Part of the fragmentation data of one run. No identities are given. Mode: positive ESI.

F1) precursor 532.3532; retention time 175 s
# Large [20-100%]
375.171, 431.233
# Small [0-20%]
319.108, 487.296

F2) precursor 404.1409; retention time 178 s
# Large [20-100%]
386.169, 341.260, 387.170, 359.310, 268.178, 368.444, 282.049, 362.215, 372.216
# Small [0-20%]
244.100, 269.016, 250.077, 168.985, 234.160, 343.388, 302.221, 128.941, 360.249, 241.191, 347.202, 259.219, 286.185

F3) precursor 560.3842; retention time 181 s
# Large [20-100%]
543.355, 542.296, 515.328, 497.355, 291.077, 292.047, 551.927
# Small [0-20%]
425.015, 537.749, 487.370, 424.221, 479.477, 409.337, 381.326, 472.564, 469.196, 302.250, 554.777, 417.266, 525.357, 327.185, 435.397

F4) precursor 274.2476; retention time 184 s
# Large [20-100%]
142.069, 139.057
# Small [0-20%]
196.111, 219.057, 201.045, 143.073, 184.133, 105.069, 193.121, 256.262, 212.902, 261.971, 181.087, 146.130

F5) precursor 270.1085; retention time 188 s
# Large [20-100%]
136.061, 270.108, 137.065
# Small [0-20%]
138.067

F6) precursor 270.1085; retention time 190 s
# Large [20-100%]
135.982, 136.989
# Small [0-20%]
138.000

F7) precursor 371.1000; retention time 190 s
# Large [20-100%]
285.009, 355.069, 133.086
# Small [0-20%]
311.294, 266.998, 268.262, 299.061, 268.977, 149.044, 177.112, 281.050, 129.054

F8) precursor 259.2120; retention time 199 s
# Large [20-100%]
229.094, 228.086
# Small [0-20%]
105.110, 131.140, 221.076, 165.189, 167.081

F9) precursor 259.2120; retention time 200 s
# Large [20-100%]
229.110, 241.072
# Small [0-20%]
185.224, 203.113, 125.013, 227.077, 199.910, 242.240, 230.009

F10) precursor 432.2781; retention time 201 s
# Large [20-100%]
133.085, 165.035, 221.110
# Small [0-20%]
202.991, 98.984, 177.111, 372.134, 185.959, 218.965, 160.067, 169.985, 159.065, 362.022, 218.001, 274.111, 120.966, 192.013, 128.954, 257.171, 235.051, 261.200, 131.069

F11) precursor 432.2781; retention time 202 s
# Large [20-100%]
268.955, 415.232
# Small [0-20%]
284.885, 351.026, 320.998, 323.019, 344.093, 349.826

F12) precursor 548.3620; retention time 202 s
# Large [20-100%]
136.940, 313.051, 138.938, 176.040, 202.969, 133.085, 218.942, 169.985, 181.009, 120.966, 186.995, 220.940, 137.943
# Small [0-20%]
202.991, 284.972, 128.953, 329.025, 104.992, 99.044, 204.967, 300.944, 251.989

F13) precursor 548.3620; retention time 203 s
# Large [20-100%]
465.991, 503.387, 466.907, 531.305, 504.171, 465.120, 449.955, 383.939
# Small [0-20%]
382.975, 384.938, 451.028, 449.040, 488.173, 490.006, 400.139, 401.065, 486.130, 461.368, 504.922, 539.758, 519.255, 460.268

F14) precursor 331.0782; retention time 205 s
# Large [20-100%]
271.063, 255.057, 252.974, 313.241, 249.114, 285.289
# Small [0-20%]
176.991, 298.201, 299.220, 286.774, 295.251, 227.001, 283.107, 211.101, 233.089, 314.290, 248.139, 198.071, 185.108, 214.261, 192.971, 235.001

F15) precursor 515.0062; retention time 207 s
# Large [20-100%]
470.927, 498.335, 453.050, 497.535, 505.702, 433.180, 430.385, 413.980, 506.864, 484.075, 456.976
# Small [0-20%]
455.222, 346.912, 417.090, 383.680, 451.213, 357.055, 493.024, 225.092, 473.006, 293.280, 400.838

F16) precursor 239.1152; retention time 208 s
# Large [20-100%]
133.086, 208.060
# Small [0-20%]
221.092, 196.985, 116.967, 151.095, 180.065, 161.129, 142.111, 107.046, 161.153

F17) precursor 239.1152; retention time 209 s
# Large [20-100%]
133.013, 221.137, 177.145, 89.054
# Small [0-20%]
151.073, 195.100, 162.990, 211.154, 193.123, 179.102, 137.030, 156.102

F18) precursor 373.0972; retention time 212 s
# Large [20-100%]
287.006, 357.066, 285.009
# Small [0-20%]
286.009, 268.995, 301.058, 270.975, 283.048, 160.901, 341.035, 151.040, 149.045, 91.057

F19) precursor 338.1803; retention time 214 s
# Large [20-100%]
136.061, 323.007
# Small [0-20%]
280.176, 315.050, 210.065, 160.901, 308.132, 277.192, 202.819, 277.206

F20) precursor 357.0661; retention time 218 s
# Large [20-100%]
357.067, 287.006, 285.009, 286.009
# Small [0-20%]
268.996, 270.974, 341.036, 266.998, 267.998, 91.057

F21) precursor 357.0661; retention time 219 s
# Large [20-100%]
269.000, 357.062, 267.976, 266.990
# Small [0-20%]
245.133, 341.098, 115.057, 287.115, 133.000, 339.283, 227.237, 270.015

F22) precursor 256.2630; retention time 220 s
# Large [20-100%]
238.224, 102.063, 239.273
# Small [0-20%]
210.131, 137.984, 200.203, 123.061, 157.151, 130.030, 184.928, 221.208, 222.262, 212.100, 170.207, 156.079, 228.083, 220.265, 168.114, 124.096, 110.941, 155.190

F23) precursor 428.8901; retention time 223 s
# Large [20-100%]
98.984, 359.027, 208.952
# Small [0-20%]
341.017, 149.044, 167.055, 324.986, 225.042, 342.995

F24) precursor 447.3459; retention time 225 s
# Large [20-100%]
431.102, 289.141, 141.039
# Small [0-20%]
307.169, 430.068, 429.236, 402.137, 99.137, 343.028

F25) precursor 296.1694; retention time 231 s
# Large [20-100%]
279.253, 233.089, 278.191, 251.117
# Small [0-20%]
261.232, 164.146, 150.066, 264.082, 159.990, 159.055, 243.227, 183.215, 170.133, 252.185, 219.167, 181.156, 137.071, 111.106, 109.089, 180.224, 135.098, 225.035

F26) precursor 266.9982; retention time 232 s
# Large [20-100%]
136.061

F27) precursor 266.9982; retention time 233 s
# Large [20-100%]
136.065
# Small [0-20%]
207.152, 249.267, 151.089, 221.092, 177.928, 222.125, 133.882

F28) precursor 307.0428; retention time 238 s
# Large [20-100%]
174.954, 289.146, 290.337
# Small [0-20%]
262.169, 261.137, 247.243, 288.232, 277.123, 272.211, 163.071, 263.181, 222.108, 137.034, 163.989, 203.250, 221.072, 141.132, 250.298, 197.177, 232.038

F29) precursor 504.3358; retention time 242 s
# Large [20-100%]
459.272, 487.275, 486.143
# Small [0-20%]
495.594, 264.814, 461.057, 242.031, 263.069, 442.874, 371.169, 460.034, 332.169, 441.204, 266.123, 448.277

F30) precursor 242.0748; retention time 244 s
# Large [20-100%]
224.052, 225.019
# Small [0-20%]
223.067, 197.010, 207.009, 179.118, 196.087

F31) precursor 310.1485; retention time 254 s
# Large [20-100%]
293.099, 292.142, 275.190
# Small [0-20%]
265.078, 159.106, 212.226, 274.235, 250.061, 282.309, 233.087, 247.146, 165.062, 278.261, 192.154, 221.184, 170.213

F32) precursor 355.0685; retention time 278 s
# Large [20-100%]
266.968, 338.238
# Small [0-20%]
337.347, 309.165, 339.151, 285.070, 320.344, 268.064, 103.031, 323.285, 268.997, 255.155, 322.324

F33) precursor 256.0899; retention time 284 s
# Large [20-100%]
238.060, 225.014, 237.124, 211.005
# Small [0-20%]
239.179, 207.032, 220.034, 197.037, 210.153, 224.135, 179.065

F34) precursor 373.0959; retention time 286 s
# Large [20-100%]
357.066, 287.006
# Small [0-20%]
285.009, 187.096, 286.008, 128.954, 290.093, 301.061, 356.215, 155.939, 268.991, 263.181, 136.986

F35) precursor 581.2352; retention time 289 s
# Large [20-100%]
221.092, 441.244
# Small [0-20%]
536.968, 525.287, 563.387, 440.454, 495.879, 573.309, 519.110, 439.690, 545.235, 569.554, 483.408, 535.525, 523.164, 414.218, 564.403, 497.077, 481.259, 462.130, 526.071, 505.215

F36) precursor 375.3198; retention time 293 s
# Large [20-100%]
234.087, 233.083
# Small [0-20%]
205.060, 171.149, 172.132, 204.057, 128.953, 172.152, 358.177, 270.242, 257.130, 359.060, 256.128, 221.105, 216.096, 217.098, 154.121, 277.215

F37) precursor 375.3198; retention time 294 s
# Large [20-100%]
172.078, 294.192, 312.188, 359.179
# Small [0-20%]
212.144, 357.148, 358.268, 330.315, 276.228, 292.112, 234.168, 257.147, 339.353, 290.028, 256.216, 233.105, 329.661, 290.993

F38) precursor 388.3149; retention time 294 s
# Large [20-100%]
233.083, 221.109, 128.952
# Small [0-20%]
352.246, 388.320, 350.230, 273.098, 359.749, 364.103, 251.218, 364.073

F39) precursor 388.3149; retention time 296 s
# Large [20-100%]
330.173, 371.183, 343.248, 370.176, 325.173
# Small [0-20%]
233.002, 356.418, 350.092, 199.141, 302.836, 267.161, 352.311, 268.235, 245.261, 328.328, 185.175, 221.011, 353.054, 225.094, 159.019, 288.121, 193.175

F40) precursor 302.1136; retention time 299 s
# Large [20-100%]
285.161, 284.158, 230.086, 221.144, 257.165, 242.955
# Small [0-20%]
266.257, 232.172, 189.106, 184.044, 244.204, 208.029, 255.054, 143.086, 229.160, 259.173, 256.194, 169.122, 121.028, 242.178

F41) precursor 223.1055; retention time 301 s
# Large [20-100%]
205.074, 177.035, 207.055, 163.105
# Small [0-20%]
206.132, 178.882, 195.082, 148.962, 139.151, 181.224, 203.910, 165.047, 91.071, 97.014, 111.021

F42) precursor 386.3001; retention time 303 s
# Large [20-100%]
350.228, 368.339, 128.952, 221.109, 228.849, 311.701, 346.785, 97.065, 148.027, 215.818, 275.108, 377.674, 320.029

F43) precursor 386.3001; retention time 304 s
# Large [20-100%]
341.069, 368.235, 369.272, 323.160, 350.180, 341.810, 328.303, 354.215, 300.948, 256.143
# Small [0-20%]
326.092, 283.083, 279.053, 343.046, 183.083, 266.197, 267.062, 305.058, 370.064, 367.385, 167.154, 310.151

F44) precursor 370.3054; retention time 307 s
# Large [20-100%]
355.152, 325.278, 352.167, 353.267, 307.203, 312.162, 284.923
# Small [0-20%]
282.142, 328.169, 324.211, 335.331, 294.186, 329.191, 299.276, 317.211, 338.106, 326.110, 265.074, 240.116, 283.244, 224.236, 184.102

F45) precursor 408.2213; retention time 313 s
# Large [20-100%]
390.213, 363.254
# Small [0-20%]
391.264, 345.237, 373.239, 350.304, 392.218, 307.119

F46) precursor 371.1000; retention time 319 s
# Large [20-100%]
286.009, 285.009, 356.069
# Small [0-20%]
267.999, 269.977, 300.061, 282.051, 149.044, 266.998, 136.062, 128.953, 340.039

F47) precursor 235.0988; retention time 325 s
# Large [20-100%]
217.092, 206.004, 151.964, 189.203, 96.101, 207.156, 199.159, 218.093
# Small [0-20%]
140.032, 175.193, 171.160, 177.005, 208.027, 135.163, 163.104, 179.108, 147.160, 140.856, 204.011, 136.986, 157.090, 119.078

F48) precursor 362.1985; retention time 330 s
# Large [20-100%]
279.030, 345.115
# Small [0-20%]
206.105, 157.147, 344.189, 159.095, 317.210, 299.154, 223.135, 328.185, 209.069, 330.267

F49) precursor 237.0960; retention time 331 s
# Large [20-100%]
195.062, 219.226
# Small [0-20%]
208.135, 154.009, 220.156, 181.129, 170.166, 192.189, 191.130, 209.181, 206.186, 207.097, 167.117, 163.058, 173.099, 201.195, 151.105

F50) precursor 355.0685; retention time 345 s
# Large [20-100%]
266.971
# Small [0-20%]
336.978, 338.158, 339.036, 285.092, 268.128, 103.081, 305.253

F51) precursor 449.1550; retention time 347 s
# Large [20-100%]
431.141, 393.159, 391.191, 432.347, 433.249, 363.986
# Small [0-20%]
389.087, 386.408, 344.238, 249.171, 404.934, 414.334, 223.008, 404.329, 287.327, 366.161, 225.127, 407.899, 221.142, 268.943, 263.812, 353.283

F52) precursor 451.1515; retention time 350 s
# Large [20-100%]
433.279, 395.181, 388.298
# Small [0-20%]
407.117, 393.246, 432.419, 375.028, 406.229, 366.074, 395.826, 321.265, 226.178, 387.230, 224.112, 391.066, 303.251, 223.107, 331.146, 349.099, 228.212, 266.205, 415.315

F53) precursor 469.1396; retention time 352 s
# Large [20-100%]
168.138, 246.065, 102.091, 277.109, 247.099
# Small [0-20%]
107.124, 97.972, 157.155, 299.365, 348.951, 94.079, 198.878, 96.098, 189.829, 350.866

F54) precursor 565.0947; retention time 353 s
# Large [20-100%]
342.020, 340.024, 505.075
# Small [0-20%]
394.007, 341.027, 206.073, 469.098

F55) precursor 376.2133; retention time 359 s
# Large [20-100%]
293.145, 359.214
# Small [0-20%]
249.114, 206.050, 171.122, 173.183, 154.142, 237.149, 170.058, 342.258

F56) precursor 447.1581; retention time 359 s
# Large [20-100%]
431.081, 289.150, 429.329
# Small [0-20%]
141.078, 224.128, 307.203, 411.023, 85.091, 315.156, 403.153, 99.054, 389.273, 385.277, 343.013

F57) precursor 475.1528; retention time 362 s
# Large [20-100%]
457.288, 458.046, 430.233, 456.553, 458.705, 321.156, 389.923
# Small [0-20%]
252.187, 439.136, 440.221, 431.088, 223.969, 222.111, 343.163, 387.190, 377.317, 395.186, 224.840, 325.104, 412.806, 330.009, 247.938

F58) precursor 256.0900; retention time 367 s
# Large [20-100%]
238.026, 208.988, 200.055
# Small [0-20%]
237.045, 201.070, 179.016, 181.085, 208.025, 111.045

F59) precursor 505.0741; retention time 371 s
# Large [20-100%]
487.288, 469.251, 447.274, 488.442, 460.323
# Small [0-20%]
467.282, 404.373, 461.036, 445.196, 399.441, 403.055, 442.331, 419.799, 371.767, 497.080, 433.357, 333.200, 421.277, 162.012, 363.224, 441.180, 282.252

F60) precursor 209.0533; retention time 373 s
# Large [20-100%]
181.115, 191.069, 127.014
# Small [0-20%]
165.090, 167.129, 180.088, 141.148

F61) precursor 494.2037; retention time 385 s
# Large [20-100%]
238.012, 476.269, 436.231
# Small [0-20%]
459.313, 477.366, 462.366, 434.228, 485.656, 449.406, 450.093, 457.031, 463.304, 350.368, 423.213, 382.357, 338.345, 359.383, 475.420, 458.212, 390.295, 386.944, 431.385

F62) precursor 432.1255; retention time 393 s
# Large [20-100%]
98.984, 137.045, 415.269, 208.953
# Small [0-20%]
414.231, 210.949, 362.027, 279.230, 296.256, 344.014, 221.111, 265.108, 209.956, 249.115, 388.240, 247.100, 128.953, 361.028, 233.082, 360.033, 149.046, 376.836

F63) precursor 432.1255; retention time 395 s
# Large [20-100%]
415.299, 296.207, 238.117, 320.986, 414.277, 321.912
# Small [0-20%]
322.929, 319.995, 318.905, 344.108, 387.349, 343.133, 388.419, 210.996, 279.336, 208.916, 341.138, 372.041, 247.188, 260.119, 249.142, 354.383

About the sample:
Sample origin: Mus musculus
Acquired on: LTQ Orbitrap Velos
Preparation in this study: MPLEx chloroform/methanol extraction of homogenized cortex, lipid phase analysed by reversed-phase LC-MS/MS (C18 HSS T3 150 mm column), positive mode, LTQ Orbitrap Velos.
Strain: C57BL/6J
Time: 2 days
Extract: MPLEx chloroform/methanol, lipid phase
Method: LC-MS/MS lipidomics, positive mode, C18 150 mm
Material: brain cortex
Treatment: mock (PBS)
Project: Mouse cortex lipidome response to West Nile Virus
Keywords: omics, lipidomics, WNV
Repository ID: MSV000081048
